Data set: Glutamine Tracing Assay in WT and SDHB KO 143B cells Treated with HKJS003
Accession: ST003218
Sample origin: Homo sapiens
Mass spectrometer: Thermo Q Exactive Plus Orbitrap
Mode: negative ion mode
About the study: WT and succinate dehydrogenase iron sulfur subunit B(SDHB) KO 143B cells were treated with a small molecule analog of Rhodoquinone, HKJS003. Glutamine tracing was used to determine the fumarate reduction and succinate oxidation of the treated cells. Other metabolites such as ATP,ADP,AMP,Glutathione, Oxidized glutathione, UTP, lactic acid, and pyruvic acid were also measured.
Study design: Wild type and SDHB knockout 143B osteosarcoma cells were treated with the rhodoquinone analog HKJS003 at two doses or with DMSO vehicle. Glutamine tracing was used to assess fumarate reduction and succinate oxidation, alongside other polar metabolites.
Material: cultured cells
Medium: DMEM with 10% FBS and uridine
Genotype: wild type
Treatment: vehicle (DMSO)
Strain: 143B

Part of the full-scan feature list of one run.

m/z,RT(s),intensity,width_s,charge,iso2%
169.123,758,6.7e4,9,-,-
179.071,759,7.4e4,179,-,-
131.083,761,1.3e5,19,-,-
161.913,761,8.3e4,149,-,-
102.988,761,7.6e4,59,-,-
226.085,761,5.8e4,4,-,-
102.018,764,7.3e4,114,-,-
112.003,765,6.2e4,9,-,-
221.068,767,5.7e4,7,-,-
117.020,768,2.5e5,24,-,-
213.089,768,2.3e5,23,-,-
230.105,768,1.5e5,12,-,-
176.082,768,1.5e5,36,-,-
143.036,768,1.4e5,23,-,-
199.073,768,1.3e5,55,-,-
170.046,768,1.2e5,23,-,-
84.019,768,1.2e5,24,-,-
115.029,768,1.1e5,20,-,-
180.077,768,1.1e5,24,-,-
94.040,768,1.1e5,10,-,-
118.004,768,1.1e5,22,-,-
220.084,768,1.1e5,5,-,-
182.047,768,1.0e5,37,-,-
188.094,768,9.6e4,24,-,-
218.104,768,9.5e4,23,-,-
201.089,768,9.2e4,23,-,-
197.083,768,8.7e4,35,-,-
158.054,768,8.5e4,27,-,-
144.019,768,8.5e4,23,-,-
168.041,768,8.0e4,23,-,-
164.065,768,8.0e4,16,-,-
97.003,768,8.0e4,46,-,-
227.068,768,7.8e4,24,-,-
206.068,768,7.6e4,14,-,-
119.043,768,7.4e4,14,-,-
92.032,768,7.4e4,14,-,-
149.071,768,7.0e4,6,-,-
109.003,768,7.0e4,9,-,-
149.060,768,6.9e4,33,-,-
217.084,768,6.9e4,9,-,-
238.085,768,6.8e4,4,-,-
242.069,768,6.3e4,4,-,-
156.041,768,6.0e4,30,-,-
89.036,768,5.8e4,16,-,-
187.081,768,5.7e4,13,-,-
181.072,768,5.7e4,6,-,-
197.058,768,5.6e4,10,-,-
95.060,768,5.6e4,10,-,-
131.090,771,5.6e4,19,-,-
87.019,772,1.0e5,186,-,-
174.041,772,8.0e4,22,-,-
84.027,772,7.8e4,30,-,-
231.100,772,6.2e4,6,-,-
158.089,772,5.7e4,16,-,-
181.051,772,5.5e4,6,-,-
174.107,774,1.6e5,22,-,-
132.039,774,1.3e5,24,-,-
146.046,774,9.8e4,24,-,-
207.088,774,8.3e4,32,-,-
215.068,774,7.8e4,20,-,-
235.079,775,7.1e4,20,-,-
129.018,775,6.8e4,29,-,-
293.064,775,9.1e4,22,-,-
195.086,777,2.2e5,22,-,-
163.039,777,7.0e4,69,-,-
139.075,777,5.8e4,6,-,-
156.077,778,6.4e4,16,-,-
122.032,779,6.3e4,9,-,-
119.035,781,9.2e4,71,-,-
123.038,781,8.5e4,14,-,-
200.173,781,8.3e4,121,-,-
158.054,781,8.0e4,12,-,-
241.092,781,7.5e4,22,-,-
186.067,781,7.5e4,13,-,-
112.003,781,6.0e4,7,-,-
121.059,781,5.7e4,6,-,-
74.992,782,2.0e5,42,-,-
180.989,782,6.6e4,35,-,-
103.034,782,6.4e4,14,-,-
107.037,787,1.2e5,6,-,-
146.046,787,8.0e4,9,-,-
182.056,787,7.3e4,32,-,-
84.027,787,7.1e4,22,-,-
108.032,787,6.5e4,7,-,-
152.071,787,6.4e4,22,-,-
167.045,787,6.3e4,16,-,-
180.041,787,6.2e4,7,-,-
106.036,787,6.2e4,7,-,-
149.082,787,5.9e4,12,-,-
178.073,787,5.6e4,13,-,-
84.019,788,9.7e4,6,-,-
94.040,788,7.4e4,6,-,-
106.044,788,6.9e4,13,-,-
181.072,788,6.2e4,7,-,-
72.992,788,5.8e4,6,-,-
265.148,790,1.2e5,4,-,-
118.932,790,5.6e4,16,-,-
163.050,791,7.7e4,39,-,-
165.066,791,6.5e4,25,-,-
182.963,792,6.1e4,30,-,-
136.961,792,5.7e4,13,-,-
136.949,794,8.2e4,134,-,-
156.066,794,5.9e4,14,-,-
159.893,794,5.7e4,14,-,-
137.071,797,6.2e4,61,-,-
206.068,798,5.8e4,6,-,-
93.000,800,6.3e4,79,-,-
122.967,803,6.0e4,49,-,-
180.989,803,5.8e4,16,-,-
108.032,804,5.8e4,9,-,-
94.040,805,8.5e4,10,-,-
168.041,805,8.3e4,27,-,-
137.054,805,7.4e4,19,-,-
93.045,805,7.4e4,9,-,-
194.057,805,6.6e4,6,-,-
94.003,810,3.0e5,20,-,-
169.051,810,1.6e5,20,-,-
172.051,810,1.3e5,29,-,-
218.068,810,1.3e5,27,-,-
97.003,810,1.2e5,25,-,-
118.004,810,1.1e5,16,-,-
139.014,810,9.4e4,27,-,-
92.032,810,9.3e4,14,-,-
174.041,810,9.1e4,29,-,-
112.003,810,8.6e4,27,-,-
172.070,810,8.3e4,26,-,-
144.019,810,7.9e4,29,-,-
160.070,810,7.2e4,13,-,-
84.027,810,7.1e4,19,-,-
122.071,810,6.8e4,17,-,-
178.073,810,6.8e4,19,-,-
186.067,810,6.5e4,22,-,-
180.041,810,6.3e4,29,-,-
215.057,810,6.1e4,6,-,-
149.082,810,6.0e4,14,-,-
165.066,810,5.9e4,14,-,-
117.020,811,2.6e5,26,-,-
119.035,811,1.1e5,20,-,-
84.019,811,1.1e5,29,-,-
188.094,811,1.1e5,22,-,-
220.084,811,9.5e4,6,-,-
189.041,811,9.2e4,33,-,-
218.104,811,9.0e4,40,-,-
135.038,811,8.6e4,19,-,-
131.043,811,8.2e4,7,-,-
206.068,811,7.9e4,12,-,-
164.065,811,7.8e4,52,-,-
72.992,811,7.4e4,22,-,-
221.068,811,7.2e4,4,-,-
182.056,811,7.2e4,20,-,-
187.073,811,7.0e4,23,-,-
254.105,811,6.6e4,6,-,-
201.089,811,6.6e4,25,-,-
176.065,811,6.6e4,6,-,-
195.067,811,6.5e4,10,-,-
231.100,811,6.2e4,10,-,-
186.042,811,5.8e4,6,-,-
188.046,811,5.6e4,6,-,-
112.936,813,1.5e5,19,-,-
131.083,813,1.2e5,171,-,-
131.090,814,5.6e4,23,-,-
183.138,816,7.3e4,74,-,-
103.034,817,7.1e4,23,-,-
224.916,817,5.9e4,23,-,-
156.894,817,5.8e4,14,-,-
74.992,818,2.1e5,42,-,-
118.004,818,7.0e4,9,-,-
144.074,818,6.8e4,29,-,-
122.987,818,6.6e4,22,-,-
93.045,820,5.6e4,7,-,-
216.853,823,1.1e5,198,-,-
101.034,823,8.1e4,181,-,-
122.032,823,6.9e4,32,-,-
129.018,823,6.0e4,35,-,-
235.953,824,6.4e4,16,-,-
294.831,824,6.0e4,98,-,-
180.989,826,6.5e4,42,-,-
168.102,826,5.8e4,10,-,-
76.003,827,1.1e5,32,-,-
90.027,827,5.7e4,9,-,-
125.060,829,7.5e4,64,-,-
156.066,829,7.1e4,51,-,-
98.966,829,7.0e4,20,-,-
152.071,829,6.4e4,26,-,-
160.892,830,6.5e4,14,-,-
159.893,830,5.7e4,22,-,-
176.941,831,7.1e4,127,-,-
192.077,834,8.7e4,16,-,-
165.066,834,7.5e4,10,-,-
106.043,834,6.9e4,9,-,-
168.077,834,5.7e4,9,-,-
143.036,836,1.2e5,25,-,-
182.056,836,6.8e4,19,-,-
206.068,836,6.4e4,17,-,-
215.068,836,6.1e4,17,-,-
95.060,836,5.9e4,12,-,-
84.027,836,5.5e4,17,-,-
115.029,837,9.4e4,26,-,-
188.082,837,6.4e4,7,-,-
167.045,837,6.3e4,35,-,-
150.001,837,6.0e4,101,-,-
189.041,839,8.7e4,22,-,-
123.038,839,7.9e4,16,-,-
201.089,839,7.8e4,29,-,-
146.046,839,7.6e4,12,-,-
108.032,839,7.2e4,19,-,-
164.057,839,6.7e4,14,-,-
135.038,839,6.3e4,23,-,-
180.041,839,6.1e4,17,-,-
197.058,839,5.7e4,12,-,-
165.066,840,5.9e4,17,-,-
139.075,840,5.8e4,32,-,-
118.932,840,5.7e4,9,-,-
120.971,842,6.8e4,36,-,-
215.057,843,6.3e4,25,-,-
215.093,844,1.0e5,25,-,-
96.959,844,6.6e4,45,-,-
117.020,849,2.3e5,6,-,-
132.039,849,1.1e5,10,-,-
160.070,849,8.2e4,12,-,-
192.077,849,7.8e4,6,-,-
106.036,849,7.7e4,6,-,-
153.066,849,7.6e4,40,-,-
144.019,849,7.4e4,6,-,-
197.057,849,7.4e4,6,-,-
163.050,849,7.3e4,26,-,-
215.068,849,7.3e4,10,-,-
194.057,849,6.7e4,16,-,-
123.038,849,6.6e4,6,-,-
164.057,849,6.6e4,6,-,-
83.049,849,6.2e4,17,-,-
217.084,849,5.9e4,16,-,-
131.043,849,5.5e4,9,-,-
187.073,850,7.2e4,25,-,-
139.075,852,6.5e4,10,-,-
152.071,852,5.8e4,12,-,-
99.027,856,5.8e4,29,-,-
149.060,857,7.1e4,61,-,-
129.018,857,6.2e4,17,-,-
172.070,859,8.4e4,12,-,-
158.054,859,8.0e4,19,-,-
108.032,859,7.6e4,9,-,-
186.067,859,6.4e4,9,-,-
135.038,860,8.5e4,13,-,-
206.068,860,7.9e4,13,-,-
154.946,860,7.0e4,51,-,-
131.043,860,6.4e4,9,-,-
119.043,860,6.2e4,40,-,-
123.067,860,5.8e4,7,-,-
117.020,862,3.3e5,10,-,-
104.024,862,2.2e5,7,-,-
76.003,862,1.5e5,16,-,-
97.003,862,1.2e5,36,-,-
182.056,862,1.0e5,46,-,-
117.045,862,9.8e4,49,-,-
164.065,862,9.7e4,7,-,-
201.089,862,9.5e4,39,-,-
167.057,862,9.4e4,53,-,-
84.027,862,8.5e4,26,-,-
167.045,862,8.5e4,30,-,-
72.992,862,8.4e4,26,-,-
164.057,862,8.3e4,19,-,-
141.066,862,8.2e4,105,-,-
221.068,862,8.2e4,8,-,-
93.045,862,8.0e4,14,-,-
139.062,862,7.6e4,10,-,-
149.082,862,7.5e4,43,-,-
124.014,862,7.5e4,7,-,-
102.018,862,7.4e4,38,-,-
92.013,862,7.2e4,12,-,-
197.058,862,7.2e4,10,-,-
130.050,862,7.1e4,19,-,-
95.060,862,6.6e4,27,-,-
137.071,862,6.6e4,19,-,-
183.102,862,6.3e4,17,-,-
188.046,862,6.3e4,9,-,-
124.059,862,6.0e4,9,-,-
103.034,866,6.7e4,35,-,-
164.071,866,6.6e4,7,-,-
137.023,866,5.7e4,6,-,-
74.992,868,2.1e5,52,-,-
156.066,868,6.0e4,7,-,-
117.020,869,2.9e5,9,-,-
121.059,869,6.7e4,23,-,-
83.049,869,6.3e4,26,-,-
188.046,869,6.1e4,7,-,-
171.031,869,5.5e4,9,-,-
180.989,870,7.5e4,23,-,-
117.020,872,2.3e5,14,-,-
140.071,872,8.9e4,209,-,-
121.003,872,6.4e4,19,-,-
103.034,872,6.3e4,26,-,-
217.084,873,7.8e4,10,-,-
156.041,873,7.1e4,10,-,-
168.077,873,6.6e4,6,-,-
181.072,873,6.1e4,16,-,-
125.071,873,5.9e4,14,-,-
131.043,873,5.5e4,7,-,-
92.928,876,7.5e4,176,-,-
159.893,878,5.7e4,6,-,-
122.967,879,7.4e4,94,-,-
156.066,881,6.3e4,19,-,-
160.892,881,6.1e4,20,-,-
125.071,882,5.7e4,14,-,-
118.932,882,5.6e4,9,-,-
125.060,885,6.0e4,51,-,-
168.102,885,5.9e4,23,-,-
117.020,888,2.7e5,7,-,-
109.003,888,9.7e4,42,-,-
72.992,888,8.9e4,55,-,-
180.041,888,8.9e4,23,-,-
178.073,888,8.8e4,36,-,-
206.068,888,8.6e4,23,-,-
174.030,888,6.9e4,16,-,-
215.068,889,8.7e4,46,-,-
172.070,889,8.6e4,71,-,-
183.138,889,7.0e4,77,-,-
129.018,889,6.0e4,22,-,-
195.067,889,5.8e4,7,-,-
135.038,891,8.9e4,35,-,-
197.058,891,7.8e4,19,-,-
216.052,891,7.5e4,22,-,-
222.078,891,7.5e4,12,-,-
188.082,891,7.1e4,10,-,-
168.077,891,7.0e4,16,-,-
139.061,891,6.6e4,7,-,-
186.042,891,6.4e4,17,-,-
171.030,891,5.9e4,10,-,-
92.013,892,7.3e4,9,-,-
212.057,894,1.3e5,55,-,-
146.046,894,1.2e5,48,-,-
187.073,894,9.6e4,42,-,-
197.083,894,9.5e4,40,-,-
215.057,894,9.3e4,13,-,-
188.046,894,8.3e4,14,-,-
119.043,894,8.3e4,9,-,-
131.043,894,7.4e4,10,-,-
181.051,894,7.0e4,12,-,-
176.065,894,6.8e4,19,-,-
192.089,894,6.7e4,9,-,-
240.100,894,6.1e4,9,-,-
136.949,894,6.0e4,14,-,-
121.059,894,5.9e4,13,-,-
93.045,894,5.6e4,9,-,-
137.054,895,1.0e5,69,-,-
117.019,898,3.6e5,4,-,-
144.019,898,1.2e5,17,-,-
218.104,898,1.1e5,48,-,-
186.067,898,1.1e5,22,-,-
167.045,898,1.1e5,56,-,-
149.082,898,1.0e5,30,-,-
164.065,898,9.5e4,36,-,-
108.032,898,9.1e4,26,-,-
217.084,898,9.0e4,17,-,-
200.173,898,7.5e4,59,-,-
190.081,898,7.5e4,14,-,-
235.084,898,6.4e4,6,-,-
154.946,898,6.1e4,20,-,-
83.049,899,6.4e4,20,-,-
180.989,901,6.4e4,14,-,-
168.102,902,5.8e4,7,-,-
150.001,902,5.6e4,10,-,-
117.020,905,2.3e5,9,-,-
121.003,905,8.8e4,36,-,-
217.084,905,7.4e4,16,-,-
118.932,905,5.7e4,7,-,-
165.066,907,7.7e4,36,-,-
188.046,907,6.2e4,6,-,-
134.054,907,5.6e4,6,-,-
181.072,908,8.2e4,56,-,-
106.043,908,7.7e4,17,-,-
182.056,908,7.5e4,10,-,-
160.070,909,7.0e4,32,-,-
168.077,909,6.8e4,16,-,-
186.041,909,6.5e4,10,-,-
136.949,909,5.9e4,23,-,-
174.030,909,5.8e4,16,-,-
215.068,911,6.5e4,7,-,-
74.992,912,2.3e5,38,-,-
129.018,912,5.9e4,12,-,-
122.032,914,5.7e4,14,-,-
140.965,915,8.2e4,163,-,-
180.989,915,6.8e4,20,-,-
150.001,917,6.0e4,19,-,-
154.946,918,6.5e4,36,-,-
164.057,920,7.9e4,29,-,-
106.043,920,7.7e4,9,-,-
186.157,920,7.6e4,129,-,-
109.003,920,7.0e4,6,-,-
135.944,920,6.8e4,42,-,-
156.041,921,8.5e4,20,-,-
118.932,925,5.7e4,9,-,-
158.089,927,7.5e4,163,-,-
117.020,931,3.5e5,10,-,-
109.003,931,1.2e5,9,-,-
186.067,931,1.1e5,4,-,-
124.014,931,8.0e4,22,-,-
125.071,931,6.2e4,14,-,-
95.060,931,6.1e4,6,-,-
166.025,931,5.9e4,7,-,-
